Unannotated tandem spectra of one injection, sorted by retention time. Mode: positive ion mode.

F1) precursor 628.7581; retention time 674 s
++++ (60-100%): 628.7585
+ (0-5%): 380.2475; 625.3931; 626.3037

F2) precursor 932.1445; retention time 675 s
++++ (60-100%): 930.6187; 932.1420
+ (0-5%): 99.0806; 148.9975; 157.1212; 186.1232; 621.4143; 763.5212; 764.5297; 765.5136; 808.6804; 930.5081

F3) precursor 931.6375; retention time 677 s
++++ (60-100%): 931.6326
+ (0-5%): 175.1326; 591.3674; 637.5154; 649.3997; 707.4608; 763.5319; 764.5233; 765.5007; 766.5078; 928.1351; 929.1408

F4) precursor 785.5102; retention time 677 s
++++ (60-100%): 599.5017; 662.6085; 785.5074
+++ (25-60%): 601.5165; 615.5351; 663.6151
++ (5-25%): 121.1028; 148.9969; 183.0398; 184.0734; 280.2643; 298.2729; 335.1502; 335.2589; 337.1640; 573.4885; 574.4894; 597.4863; 600.5063; 602.5170; 616.5413; 641.5116; 641.5452; 644.6002; 657.5444; 658.5761; 663.5331; 783.5450

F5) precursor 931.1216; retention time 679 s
++++ (60-100%): 931.1190
+ (0-5%): 99.0804; 157.1220; 475.2865; 533.3317; 591.3795; 649.4141; 707.4489; 763.5241; 764.5406; 765.5022; 766.5021; 808.6741; 823.5480; 881.5774; 928.1469; 928.6400; 929.1528

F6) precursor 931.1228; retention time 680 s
++++ (60-100%): 931.1194
+ (0-5%): 99.0818; 229.1425; 417.2455; 533.3371; 591.3726; 638.5251; 649.4217; 763.5173; 764.5274; 765.4943; 808.6785; 823.5387; 907.6079; 908.1143; 928.6387; 929.1412

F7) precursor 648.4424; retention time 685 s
++++ (60-100%): 648.1069; 648.4411; 648.7762
++ (5-25%): 647.4302; 647.7593; 648.7145
+ (0-5%): 647.8076; 648.3099

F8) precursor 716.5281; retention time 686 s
++++ (60-100%): 148.9974; 573.4889; 595.4694
+++ (25-60%): 589.5187
++ (5-25%): 109.0997; 123.1176; 155.0085; 167.0083; 465.2388; 574.4919; 575.4954; 577.5119; 587.4570; 590.5181; 596.4791; 613.4763; 713.4286
+ (0-5%): 95.0869; 183.0422; 239.2337; 261.2221; 327.2890; 443.2460; 461.2664; 576.5042; 591.5278; 597.4839; 713.3663

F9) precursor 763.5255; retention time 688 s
++++ (60-100%): 148.9973; 637.5185; 763.5263
++ (5-25%): 167.0085; 465.2371; 615.5341; 616.5400; 638.5192; 639.5198; 641.5486
+ (0-5%): 95.0854; 109.1019; 121.1031; 135.1180; 150.0001; 183.0401; 261.2227; 485.2962; 503.3074; 574.4921; 575.5054; 577.5217; 578.5201; 617.5432; 636.5919; 637.5966; 642.5596; 655.5245

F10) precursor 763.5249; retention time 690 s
++++ (60-100%): 148.9972; 637.5162; 763.5246
+++ (25-60%): 615.5355; 638.5193
++ (5-25%): 167.0068; 465.2387; 574.4937; 577.5198; 616.5363; 639.5231; 641.5494
+ (0-5%): 121.1011; 150.0004; 183.0424; 261.2217; 381.3369; 466.2385; 485.3048; 503.3129; 573.4852; 575.5010; 578.5260; 617.5457; 636.5956; 642.5560; 655.5252; 761.4664

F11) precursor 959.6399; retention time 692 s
++++ (60-100%): 959.6392
+ (0-5%): 99.0810; 200.1265; 533.3249; 649.4157; 765.4979; 957.1523; 957.6372

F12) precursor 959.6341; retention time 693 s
++++ (60-100%): 959.6395
+ (0-5%): 533.3355

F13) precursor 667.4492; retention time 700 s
++++ (60-100%): 667.4505
++ (5-25%): 651.4408
+ (0-5%): 99.0837

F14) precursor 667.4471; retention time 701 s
++++ (60-100%): 667.4486
+ (0-5%): 342.2216; 438.2805; 467.3119; 651.4380

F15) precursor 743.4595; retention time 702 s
++++ (60-100%): 148.9968; 615.5352; 743.4618
+++ (25-60%): 599.5042; 616.5406; 621.4854
++ (5-25%): 95.0861; 167.0078; 183.0407; 261.2219; 301.2131; 317.2468; 335.2591; 355.3260; 443.2561; 465.2350; 573.4852; 574.4874; 577.5231; 597.4844; 600.5065; 601.5133; 617.4631; 617.5380; 619.4742; 620.4677; 622.4922; 623.4939

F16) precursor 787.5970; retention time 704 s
++++ (60-100%): 187.0368; 787.6005
++ (5-25%): 148.9975; 188.0406; 205.0461; 577.5214; 623.5536; 624.5538; 641.5482; 662.6051; 663.5298; 664.5290; 785.5137; 786.0075
+ (0-5%): 465.2350; 578.5247; 599.5023; 601.5165; 602.5162; 603.5401; 615.5470; 616.5436; 642.5485; 658.5768; 659.5696; 663.6088; 664.6321; 785.5911

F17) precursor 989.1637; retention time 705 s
++++ (60-100%): 989.1597
+ (0-5%): 823.5306; 965.6558

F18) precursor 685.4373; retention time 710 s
++++ (60-100%): 685.4365
+ (0-5%): 683.4119

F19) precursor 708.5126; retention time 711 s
++++ (60-100%): 495.2660; 551.3284; 607.3935; 663.4504
+++ (25-60%): 496.2699; 552.3313; 608.3968; 664.4593
++ (5-25%): 439.2069; 553.3389; 578.5206; 579.5228; 580.5407; 609.4066; 665.4653

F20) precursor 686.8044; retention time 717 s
++++ (60-100%): 561.4871; 683.4450

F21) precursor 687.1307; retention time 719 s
++++ (60-100%): 687.1355
++ (5-25%): 685.4333
+ (0-5%): 447.2965; 670.7884

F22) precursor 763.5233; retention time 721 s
++++ (60-100%): 148.9974; 637.5170; 763.5245
+++ (25-60%): 577.5240; 615.5355; 638.5237
++ (5-25%): 95.0863; 101.0696; 150.0034; 465.2368; 466.2426; 575.5034; 578.5240; 579.5357; 616.5336; 635.4220; 636.5877; 760.4888

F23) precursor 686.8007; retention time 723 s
++++ (60-100%): 686.7993
+ (0-5%): 670.7805

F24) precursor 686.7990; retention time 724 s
++++ (60-100%): 686.8000
+ (0-5%): 117.0917; 148.9995; 397.3846; 447.2956

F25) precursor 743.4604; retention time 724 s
++++ (60-100%): 743.4611
+++ (25-60%): 148.9970; 465.2367
++ (5-25%): 170.9804; 261.2199; 301.2128; 443.2541; 466.2449; 469.2670; 487.2301; 491.2486; 573.4846; 599.5007; 615.5311; 617.4611; 619.4574; 621.4872; 622.4905; 686.7994
+ (0-5%): 323.1914; 595.4683; 597.4828; 600.4984; 601.5184; 616.5368; 620.4774; 639.4968; 741.4582

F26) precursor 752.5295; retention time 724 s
++++ (60-100%): 148.9975
+++ (25-60%): 623.5008; 625.5172; 749.5060; 752.5299
++ (5-25%): 167.0077; 469.2665; 601.5193; 603.5337; 604.5374; 624.5093; 626.5198; 627.5269; 750.5099
+ (0-5%): 95.0849; 149.9996; 225.0410; 441.2437; 465.2349; 466.2406; 470.2703; 578.5254; 602.5223; 605.5501; 643.5283; 651.5406; 652.5334; 748.4884

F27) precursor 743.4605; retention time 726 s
++++ (60-100%): 743.4625
+++ (25-60%): 148.9964; 465.2362
++ (5-25%): 167.0079; 170.9776; 301.2105; 323.1965; 443.2516; 469.2628; 491.2502; 595.4678; 599.5046; 615.5339; 617.4591; 618.4716; 619.4680; 621.4830
+ (0-5%): 327.2295; 467.2426; 487.2151; 573.4882; 597.4832; 600.5083; 601.5213; 616.5330; 622.4865; 687.1380; 741.4374

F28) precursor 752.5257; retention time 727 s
++++ (60-100%): 148.9972
+++ (25-60%): 625.5165; 749.5080; 752.5289
++ (5-25%): 167.0075; 469.2715; 601.5149; 603.5308; 604.5423; 623.5007; 624.4998; 626.5182; 748.4990; 750.5117
+ (0-5%): 109.1026; 121.1016; 149.9999; 265.2514; 465.2343; 470.2746; 471.2782; 577.5253; 578.5211; 602.5233; 605.5424; 627.5080; 643.5282; 644.5343

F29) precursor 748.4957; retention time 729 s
++++ (60-100%): 148.9971
+++ (25-60%): 748.4963
++ (5-25%): 167.0082; 301.2141; 465.2363; 469.2703; 491.2534; 577.5184; 599.5026; 601.5200; 603.5339; 619.4607; 621.4840; 622.4828; 623.5037; 624.5000; 625.5154; 626.5221; 745.4733; 746.4791
+ (0-5%): 149.9992; 170.9781; 327.2274; 470.2687; 578.5241; 600.5057; 602.5215; 604.5405

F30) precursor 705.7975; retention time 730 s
++++ (60-100%): 577.5191; 705.7999
+++ (25-60%): 578.5216
++ (5-25%): 313.2723; 577.4550; 686.8081
+ (0-5%): 97.1009; 183.0443; 239.2387; 247.2100; 247.2392; 579.5359; 583.4812; 690.4678; 690.7950

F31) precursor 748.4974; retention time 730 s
++++ (60-100%): 148.9973
+++ (25-60%): 748.4955
++ (5-25%): 167.0085; 170.9817; 301.2109; 465.2370; 469.2694; 491.2520; 597.4794; 599.5070; 601.5213; 603.5352; 604.5362; 619.4623; 621.4882; 622.4916; 623.4979; 624.5025; 625.5186; 626.5221; 745.4730; 746.4778
+ (0-5%): 149.9996; 443.2515; 467.2461; 577.5212; 602.5213; 618.4612

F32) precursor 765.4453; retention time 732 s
++++ (60-100%): 765.4465
+++ (25-60%): 148.9967; 763.5264
++ (5-25%): 323.1943; 465.2381; 466.2426; 487.2170; 595.4734; 615.5370; 637.5190; 638.5195
+ (0-5%): 101.0702; 135.1139; 170.9813; 183.0446; 324.2005; 325.2067; 335.2595; 431.1949; 485.3010; 488.2194; 577.5186; 578.5242; 596.4709; 615.4805; 616.5399; 655.5319; 762.4389

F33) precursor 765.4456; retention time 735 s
++++ (60-100%): 765.4453
+++ (25-60%): 148.9970
++ (5-25%): 323.1961; 465.2374; 487.2206; 595.4745; 637.5198; 638.5237; 763.5248
+ (0-5%): 167.0077; 170.9803; 183.0405; 211.0105; 261.2238; 324.2034; 335.2523; 431.1905; 466.2393; 488.2252; 577.5184; 578.5310; 596.4761; 615.5381; 616.5419; 639.5184; 762.4477

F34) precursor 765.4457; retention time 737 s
++++ (60-100%): 765.4455
++ (5-25%): 148.9972; 170.9807; 323.1955; 465.2396; 487.2213; 615.5353; 637.5145; 638.5184; 763.5238
+ (0-5%): 93.0699; 148.9716; 151.0013; 167.0087; 265.2454; 324.1996; 466.2412; 485.3040; 488.2350; 489.2433; 577.5198; 578.5273; 595.4724; 596.4735; 616.5443; 617.5452; 639.5325; 706.1378

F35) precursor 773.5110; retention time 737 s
++++ (60-100%): 771.4871; 773.5087
++ (5-25%): 148.9973; 189.0045; 327.2248; 469.2691; 603.5302; 647.4963; 770.4700
+ (0-5%): 279.0900; 329.2405; 339.2985; 491.2404; 769.4794

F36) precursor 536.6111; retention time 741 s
++++ (60-100%): 536.6152
+++ (25-60%): 534.5248
++ (5-25%): 282.2793; 283.2850; 299.3048
+ (0-5%): 270.3173

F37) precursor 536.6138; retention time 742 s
++++ (60-100%): 536.6137
+++ (25-60%): 534.5286
++ (5-25%): 282.2791
+ (0-5%): 281.2863; 299.3016

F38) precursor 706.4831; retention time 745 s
++++ (60-100%): 706.4830
++ (5-25%): 577.5223; 578.5259
+ (0-5%): 123.1187; 135.1161; 149.0057; 183.0397; 239.2380; 265.2530; 315.1976; 339.2910; 447.3598; 579.5292; 583.4655

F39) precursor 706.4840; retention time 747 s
++++ (60-100%): 706.4827
++ (5-25%): 577.5213; 578.5200
+ (0-5%): 85.1026; 313.2703; 315.1913; 467.3053; 579.5255; 583.4677

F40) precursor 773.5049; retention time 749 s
++++ (60-100%): 773.5053
+++ (25-60%): 771.4936
++ (5-25%): 148.9953; 170.9803; 327.2241; 329.2449; 467.2542; 469.2738; 491.2522; 651.5322; 770.4830
+ (0-5%): 488.2253; 489.2262; 647.4981; 648.5028; 769.4683; 771.3645

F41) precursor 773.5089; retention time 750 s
++++ (60-100%): 773.5078
+++ (25-60%): 771.4918
++ (5-25%): 148.9991; 647.5023; 770.4765
+ (0-5%): 170.9751; 326.2171; 327.2300; 329.2458; 465.2343; 467.2488; 469.2645; 487.2184; 491.2522; 493.2649; 599.5102; 603.5280; 629.5530; 649.5178; 651.5347; 769.4634

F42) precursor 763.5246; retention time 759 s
++++ (60-100%): 148.9969; 637.5193; 763.5201
+++ (25-60%): 465.2306; 577.5230; 595.4669; 615.5387; 638.5159
++ (5-25%): 167.0065; 323.1946; 487.2146; 578.5172; 616.5444; 639.5198; 760.4761; 761.4379; 761.5027

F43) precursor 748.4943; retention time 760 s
++++ (60-100%): 148.9974
+++ (25-60%): 603.5337; 625.5172
++ (5-25%): 167.0085; 467.2574; 577.5206; 599.5019; 604.5380; 619.4655; 621.4859; 623.5023; 626.5190; 745.4746; 748.4957
+ (0-5%): 183.0448; 267.2711; 465.2372; 469.2699; 471.2867; 489.2961; 597.4896; 601.5188; 605.5389; 618.4584; 622.4883; 624.5007; 746.4814; 746.8502

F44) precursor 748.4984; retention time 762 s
++++ (60-100%): 148.9969
+++ (25-60%): 603.5346; 625.5166
++ (5-25%): 167.0082; 467.2541; 604.5382; 619.4633; 621.4844; 623.4976; 626.5164; 745.4725; 748.4933
+ (0-5%): 121.1011; 123.1171; 465.2373; 468.2582; 469.2730; 471.2795; 577.5175; 597.4917; 599.5052; 601.5195; 618.4584; 622.4868; 624.5111; 643.5242; 744.4711; 746.4762

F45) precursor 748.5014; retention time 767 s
++++ (60-100%): 148.9976
+++ (25-60%): 603.5363; 625.5162
++ (5-25%): 167.0070; 467.2529; 599.5004; 604.5347; 619.4634; 621.4858; 623.5003; 626.5212; 745.4750; 748.4965
+ (0-5%): 81.0694; 121.1013; 465.2383; 466.2416; 469.2678; 471.2889; 489.2970; 577.5209; 597.4818; 601.5145; 605.5377; 618.4590; 622.4865; 624.4994; 643.5231

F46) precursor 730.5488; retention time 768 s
++++ (60-100%): 603.5350
+++ (25-60%): 604.5364
++ (5-25%): 148.9969; 183.0430; 263.2356; 267.2671; 341.3048; 587.4988; 601.5102; 605.5396; 609.4909; 727.5168
+ (0-5%): 121.1012; 123.1188; 149.9993; 155.0090; 337.2692; 342.3042; 578.5229; 579.5246; 600.5074; 602.5040; 726.8373; 727.1584; 727.9751; 728.5114

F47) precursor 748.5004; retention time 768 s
++++ (60-100%): 148.9975
+++ (25-60%): 603.5345; 625.5179
++ (5-25%): 167.0083; 467.2554; 604.5413; 619.4663; 621.4837; 623.5024; 626.5223; 745.4709; 748.4962
+ (0-5%): 150.0020; 263.2329; 465.2390; 468.2545; 471.2847; 489.2957; 577.5198; 597.4896; 599.4995; 601.5176; 618.4573; 622.4905; 624.5002; 627.5228; 643.5288; 746.4820

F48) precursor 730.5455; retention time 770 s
++++ (60-100%): 603.5347
+++ (25-60%): 604.5374
++ (5-25%): 95.0855; 148.9977; 183.0404; 341.3044; 601.5061; 605.5414; 609.4831; 727.5117
+ (0-5%): 85.0990; 97.1014; 109.1008; 121.0983; 123.1196; 149.1351; 149.9985; 201.0541; 263.2379; 267.2697; 337.2741; 339.2877; 470.2708; 579.5087; 587.5060; 602.5185; 727.9676; 728.5081

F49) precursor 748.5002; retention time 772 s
++++ (60-100%): 148.9970
+++ (25-60%): 603.5327; 625.5161
++ (5-25%): 167.0077; 467.2531; 604.5392; 621.4839; 623.4991; 626.5202; 745.4709
+ (0-5%): 123.1171; 149.9993; 151.0746; 263.2379; 469.2642; 471.2864; 489.2951; 599.5021; 601.5165; 605.5438; 619.4658; 620.4680; 622.4872; 624.5024; 627.5219; 643.5320; 746.4840; 748.4981

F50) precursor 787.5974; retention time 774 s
++++ (60-100%): 187.0354; 787.5980
+++ (25-60%): 603.5353; 785.5119; 786.0103
++ (5-25%): 148.9984; 188.0383; 337.1675; 339.1686; 604.5354; 623.5607; 624.5497; 663.5425; 785.4415; 785.5731

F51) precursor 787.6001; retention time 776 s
++++ (60-100%): 187.0363; 787.6011
+++ (25-60%): 785.5131; 786.0168
++ (5-25%): 148.9973; 188.0387; 205.0483; 337.1651; 338.1706; 603.5356; 604.5366; 623.5527; 624.5479; 785.5799

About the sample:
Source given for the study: food metagenome
Instrument: maXis
Sample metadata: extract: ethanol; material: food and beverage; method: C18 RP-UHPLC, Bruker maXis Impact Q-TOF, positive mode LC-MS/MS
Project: Global Foodomics dataset 3500
